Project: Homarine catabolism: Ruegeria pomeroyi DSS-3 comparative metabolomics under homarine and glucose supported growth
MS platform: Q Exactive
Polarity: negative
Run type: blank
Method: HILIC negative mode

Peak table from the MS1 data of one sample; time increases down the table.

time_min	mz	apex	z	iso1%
19.14	61.016	1.1e5	-	-
19.14	298.914	6.2e4	-	-
19.16	320.896	3.4e4	-	-
19.16	200.057	3.3e4	-	-
19.18	157.086	3.8e4	-	-
19.19	90.008	1.5e5	-	-
19.19	149.035	4.1e4	-	-
19.22	61.027	3.9e4	-	-
19.22	280.904	3.7e4	-	-
19.22	165.018	3.5e4	-	-
19.24	61.009	4.9e4	-	-
19.26	130.040	2.5e5	-	-
19.26	108.019	1.5e5	-	-
19.26	214.081	1.1e5	-	-
19.26	100.003	6.4e4	-	-
19.26	225.089	5.7e4	-	-
19.26	156.056	5.3e4	-	-
19.26	203.057	4.9e4	-	-
19.26	142.040	4.8e4	-	-
19.26	158.071	3.6e4	-	-
19.27	162.030	3.7e4	-	-
19.32	176.046	4.9e4	-	-
19.32	158.035	3.4e4	-	-
19.32	182.056	3.3e4	-	-
19.34	226.813	4.1e4	-	-
19.34	115.050	3.9e4	-	-
19.34	172.976	3.4e4	-	-
19.35	61.003	9.2e4	-	-
19.37	61.026	5.4e4	-	-
19.38	116.034	5.0e4	-	-
19.38	99.055	3.3e4	-	-
19.40	320.896	3.6e4	-	-
19.42	76.987	5.9e4	-	-
19.42	85.039	4.9e4	-	-
19.42	105.935	3.5e4	-	-
19.43	198.954	1.2e5	-	-
19.43	228.070	3.9e4	-	-
19.45	61.003	7.1e4	-	-
19.45	61.008	6.6e4	-	-
19.45	153.030	3.4e4	-	-
19.45	255.100	3.4e4	-	-
19.45	197.957	3.4e4	-	-
19.49	112.984	3.0e5	-	-
19.53	157.011	4.7e4	-	-
19.53	71.013	3.4e4	-	-
19.57	102.018	3.8e4	-	-
19.57	243.100	3.5e4	-	-
19.57	232.084	3.4e4	-	-
19.59	61.017	1.0e5	-	-
19.59	174.078	4.3e4	-	-
19.61	187.062	1.2e5	-	-
19.61	225.089	6.7e4	-	-
19.61	205.072	6.4e4	-	-
19.61	169.051	5.2e4	-	-
19.61	200.057	5.0e4	-	-
19.61	218.068	4.6e4	-	-
19.61	144.974	4.4e4	-	-
19.61	230.104	4.0e4	-	-
19.61	172.051	3.6e4	-	-
19.61	132.019	3.2e4	-	-
19.62	66.008	3.4e5	-	-
19.62	94.003	6.7e4	-	-
19.62	137.046	6.5e4	-	-
19.62	76.003	6.3e4	-	-
19.62	135.067	6.3e4	-	-
19.62	146.054	5.4e4	-	-
19.62	79.029	4.2e4	-	-
19.62	176.057	3.7e4	-	-
19.62	149.035	3.7e4	-	-
19.65	226.811	4.4e4	-	-
19.69	162.078	4.4e4	-	-
19.69	234.099	3.8e4	-	-
19.70	61.009	5.8e4	-	-
19.72	230.104	4.3e4	-	-
19.72	95.060	3.4e4	-	-
19.73	258.921	9.6e4	-	-
19.73	142.040	3.7e4	-	-
19.73	162.030	3.3e4	-	-
19.75	111.019	1.6e5	-	-
19.75	137.035	1.3e5	-	-
19.75	203.093	6.2e4	-	-
19.75	115.014	4.8e4	-	-
19.75	176.082	4.3e4	-	-
19.75	169.051	3.4e4	-	-
19.77	61.027	5.5e4	-	-
19.77	138.987	3.4e4	-	-
19.77	206.068	3.4e4	-	-
19.77	203.057	3.2e4	-	-
19.80	123.901	3.7e4	-	-
19.80	197.957	3.4e4	-	-
19.83	134.960	3.9e4	-	-
19.84	115.006	3.7e4	-	-
19.88	320.896	3.3e4	-	-
19.89	132.019	3.8e4	-	-
19.89	219.088	3.6e4	-	-
19.91	200.057	4.0e4	-	-
19.94	61.008	1.1e5	-	-
19.94	61.016	7.5e4	-	-
19.94	226.811	4.1e4	-	-
19.96	142.040	5.0e4	-	-
